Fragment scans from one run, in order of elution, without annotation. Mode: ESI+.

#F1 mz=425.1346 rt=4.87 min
mz: 82.896,101.060,173.076,211.192,313.380
RA: 464,999,495,561,565

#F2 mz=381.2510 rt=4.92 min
mz: 142.027,240.231,243.068,278.186,281.084,299.093,317.104,323.244,335.116,340.120
RA: 651,692,129,137,160,299,999,639,116,420

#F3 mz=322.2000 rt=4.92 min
mz: 62.008,95.085,120.011,138.022,240.067,258.079,290.213,303.251,304.190,322.204
RA: 27,24,44,999,38,31,38,147,96,157

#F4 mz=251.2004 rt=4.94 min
mz: 67.055,81.070,95.086,109.101,133.101,135.117,137.096,155.107,233.190,251.202
RA: 267,384,467,340,280,267,346,315,373,999

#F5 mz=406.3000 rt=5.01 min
mz: 66.910,73.891,101.139,124.101,151.075,206.927,241.070,245.077,252.983,406.296
RA: 30,34,46,38,61,45,207,44,41,999

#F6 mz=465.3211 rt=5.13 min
mz: 143.959,251.178,269.188,285.146,287.200,288.204,305.212,389.070,447.308,465.319
RA: 49,63,293,49,999,61,301,50,61,52

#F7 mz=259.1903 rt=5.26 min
mz: 69.070,81.070,83.086,95.086,97.101,121.101,177.164,187.149,195.174,259.188
RA: 522,689,588,969,586,777,999,451,534,951

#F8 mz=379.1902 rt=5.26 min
mz: 241.111,262.253,279.127,297.137,315.147,316.151,333.158,334.162,338.163,356.175
RA: 74,158,63,325,999,63,855,59,202,167

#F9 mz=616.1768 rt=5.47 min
mz: 59.050,498.151,499.153,557.163,558.166,616.177
RA: 12,109,28,502,71,999

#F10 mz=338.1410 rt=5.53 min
mz: 69.071,81.070,128.143,232.928,295.099,297.113,305.221,306.227,315.125,338.142
RA: 55,63,52,88,113,836,90,57,999,279

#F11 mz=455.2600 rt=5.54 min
mz: 171.102,193.123,268.263,291.196,291.232,324.220,383.294,409.274,427.287,450.301
RA: 43,472,66,161,148,53,126,999,49,42

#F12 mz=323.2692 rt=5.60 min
mz: 68.050,70.065,81.070,93.070,116.071,208.206,209.209,260.237,288.232,323.267
RA: 82,780,36,31,485,999,85,239,70,749

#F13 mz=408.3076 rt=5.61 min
mz: 96.044,253.088,271.098,279.104,297.115,309.114,327.125,345.136,368.151,408.308
RA: 74,28,19,51,62,55,124,281,87,999

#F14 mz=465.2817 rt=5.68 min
mz: 59.049,107.066,134.172,179.123,254.198,272.209,289.216,290.220,330.884,465.283
RA: 32,27,28,29,35,32,131,254,30,999

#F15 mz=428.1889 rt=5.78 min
mz: 56.965,136.921,154.932,172.943,190.953,195.959,323.120,341.131,346.136,364.147
RA: 75,250,435,645,251,110,501,999,130,250

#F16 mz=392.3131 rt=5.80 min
mz: 149.023,178.086,194.087,333.115,351.186,374.306,392.314
RA: 22,100,19,29,38,26,999

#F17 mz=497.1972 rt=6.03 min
mz: 136.931,154.942,172.952,210.968,228.979,343.194,473.195,479.187,480.191,497.197
RA: 140,251,187,245,186,704,106,999,141,258

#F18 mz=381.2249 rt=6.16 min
mz: 58.001,93.070,95.086,129.048,145.042,193.084,320.294,381.222
RA: 71,72,69,77,72,263,164,999

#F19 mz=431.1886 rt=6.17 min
mz: 243.163,261.174,269.178,287.189,328.216,349.135,367.146,368.149,385.157,390.162
RA: 300,156,97,873,68,665,999,78,77,423

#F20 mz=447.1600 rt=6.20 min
mz: 259.135,285.150,303.161,304.164,326.178,344.190,365.109,367.205,383.118,406.136
RA: 59,142,999,72,182,88,54,23,78,28

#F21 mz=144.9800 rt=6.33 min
mz: 62.929,103.955,121.966,122.019,131.962,144.982
RA: 198,131,999,48,21,153

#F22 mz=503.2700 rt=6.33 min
mz: 89.060,133.087,467.298,468.301,503.274
RA: 58,26,999,138,123

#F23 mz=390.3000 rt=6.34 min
mz: 80.042,118.858,309.173,327.185,345.194,350.200,390.297
RA: 22,26,182,642,166,205,999

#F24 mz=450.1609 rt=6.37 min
mz: 179.000,303.161,327.160,329.177,330.180,347.188,348.190,370.206,388.192,409.135
RA: 79,288,75,999,79,970,78,427,95,89

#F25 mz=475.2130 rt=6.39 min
mz: 243.163,261.173,287.189,313.205,331.215,393.162,394.165,411.173,434.189,475.213
RA: 144,78,253,165,340,999,69,332,287,131

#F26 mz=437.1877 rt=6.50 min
mz: 243.163,261.174,287.189,291.231,313.204,331.215,357.231,375.244,404.391,437.188
RA: 224,85,219,42,75,175,288,168,47,999

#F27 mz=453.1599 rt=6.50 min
mz: 179.000,205.015,303.161,329.176,341.267,347.189,373.203,373.249,374.207,414.225
RA: 46,96,51,61,106,48,999,51,121,34

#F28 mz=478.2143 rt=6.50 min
mz: 243.163,261.174,287.189,313.205,331.215,357.231,375.242,437.188,438.191,478.213
RA: 144,93,193,63,180,236,113,999,84,158

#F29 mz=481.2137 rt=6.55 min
mz: 233.070,243.163,261.173,287.189,313.204,331.215,357.231,375.242,401.259,481.214
RA: 52,199,127,240,98,203,169,88,444,999

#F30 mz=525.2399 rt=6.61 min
mz: 189.043,207.054,233.070,243.163,287.189,331.215,357.231,401.258,445.285,525.240
RA: 95,129,223,117,145,132,111,212,391,999

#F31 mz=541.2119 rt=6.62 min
mz: 179.000,205.016,249.042,347.187,373.204,417.229,461.256,462.260
RA: 41,73,62,24,79,159,999,100

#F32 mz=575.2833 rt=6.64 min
mz: 142.939,151.034,195.060,239.086,265.102,455.334,456.339,471.329,495.327,575.284
RA: 58,9,10,24,11,143,12,9,30,999

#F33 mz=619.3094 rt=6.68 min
mz: 89.060,142.939,151.034,195.061,239.086,265.102,499.360,500.363,539.353,619.310
RA: 14,45,13,11,29,22,182,27,12,999

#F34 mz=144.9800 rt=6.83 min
mz: 62.929,103.956,121.966,131.962,144.982
RA: 204,151,999,21,143

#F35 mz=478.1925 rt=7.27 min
mz: 331.192,349.184,357.208,375.219,379.194,397.205,398.237,415.214,416.220,438.228
RA: 210,157,999,877,183,388,472,179,70,168

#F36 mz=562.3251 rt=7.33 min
mz: 77.006,89.060,95.016,117.073,118.032,145.068,147.047,161.100,189.094,191.073
RA: 259,135,322,88,84,393,999,75,227,172

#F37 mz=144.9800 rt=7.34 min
mz: 62.929,103.956,121.966,131.962,144.982
RA: 220,180,999,27,132

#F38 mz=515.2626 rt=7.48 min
mz: 142.939,347.252,395.312,435.305,515.263
RA: 150,6,49,25,999

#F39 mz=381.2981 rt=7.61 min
mz: 84.960,129.048,145.043,312.220,313.223,330.233,340.216,358.228,363.321,381.295
RA: 578,315,231,858,67,191,999,195,131,592

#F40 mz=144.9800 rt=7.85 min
mz: 62.930,103.956,121.966,131.962,144.982
RA: 215,197,999,30,129

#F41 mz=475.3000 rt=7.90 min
mz: 57.070,197.115,251.047,307.109,308.113,363.172,364.177,371.190,404.197,419.235
RA: 276,21,859,735,50,999,66,22,25,162

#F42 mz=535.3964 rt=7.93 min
mz: 67.055,81.070,83.086,95.085,152.850,339.251,340.254,466.854,535.400
RA: 31,26,21,36,20,999,102,24,239

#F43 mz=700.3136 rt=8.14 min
mz: 59.050,659.287,660.291,700.313
RA: 27,999,175,118

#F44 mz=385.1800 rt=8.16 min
mz: 57.070,80.948,81.070,92.052,93.070,95.085,129.055,247.244,345.208,385.183
RA: 352,228,360,236,224,220,223,269,229,999

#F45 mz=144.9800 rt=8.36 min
mz: 62.929,103.956,121.966,131.962,144.982
RA: 205,218,999,35,128

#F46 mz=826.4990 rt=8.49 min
mz: 59.050,62.982,88.997,162.907,329.242,330.247,432.191,446.171,473.215,826.501
RA: 59,26,341,122,999,87,129,106,56,168

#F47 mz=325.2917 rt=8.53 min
mz: 57.070,75.026,93.037,107.052,116.053,233.899,261.894,284.294,284.909,325.291
RA: 53,618,999,67,341,127,174,444,79,326

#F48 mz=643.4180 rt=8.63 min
mz: 59.050,89.060,135.116,224.750,249.110,321.205,365.194,527.341,623.995,643.418
RA: 167,41,38,35,968,54,288,164,40,999

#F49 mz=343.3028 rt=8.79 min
mz: 75.026,80.948,93.037,97.101,107.052,109.101,116.053,240.233,283.263,297.892
RA: 570,32,999,31,36,29,398,70,68,29

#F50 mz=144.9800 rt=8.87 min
mz: 62.929,103.956,121.966,131.962,144.982
RA: 213,222,999,37,129

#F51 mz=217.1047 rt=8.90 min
mz: 133.929,135.926,151.939,152.939,153.937,174.955,175.098,176.082,176.953,217.105
RA: 71,269,89,33,318,36,37,37,142,999

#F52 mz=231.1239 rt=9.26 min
mz: 148.087,149.071,149.082,150.066,172.087,189.113,190.096,190.111,214.097,231.121
RA: 506,127,307,94,115,502,272,120,115,999

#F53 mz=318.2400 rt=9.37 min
mz: 101.010,150.872,253.862,296.862,318.241
RA: 39,44,64,41,999

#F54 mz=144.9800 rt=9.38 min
mz: 62.930,103.956,121.966,131.962,144.982
RA: 217,208,999,31,135

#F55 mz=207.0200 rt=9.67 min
mz: 115.964,116.972,129.980,133.975,156.991,165.991,184.002,207.018
RA: 999,40,24,202,182,66,96,50

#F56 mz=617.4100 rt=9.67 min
mz: 170.995,174.990,181.052,185.010,189.006,191.001,199.026,203.021,213.042,226.038
RA: 243,374,128,595,999,125,474,582,315,139

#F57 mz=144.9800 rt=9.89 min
mz: 62.929,103.956,121.966,131.962,144.982
RA: 213,160,999,25,159

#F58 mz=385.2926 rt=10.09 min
mz: 101.942,115.964,233.885,385.292
RA: 59,156,71,999

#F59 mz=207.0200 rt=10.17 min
mz: 115.964,116.972,129.980,133.975,138.980,156.991,165.991,184.001,207.017
RA: 999,40,24,204,23,197,70,102,46

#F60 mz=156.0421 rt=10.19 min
mz: 74.097,74.938,91.001,92.948,114.016,115.964,130.063,132.991,133.974,156.042
RA: 143,247,166,61,163,809,135,38,171,999

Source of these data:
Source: Mus musculus
Instrument: Q Exactive
Preparation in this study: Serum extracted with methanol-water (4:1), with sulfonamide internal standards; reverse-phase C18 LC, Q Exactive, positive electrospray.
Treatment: sleep deprivation
Method: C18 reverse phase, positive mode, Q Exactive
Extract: methanol-water (4:1)
Material: serum
Strain: C57BL/6N
Title: ONR Primary - plasma
MassIVE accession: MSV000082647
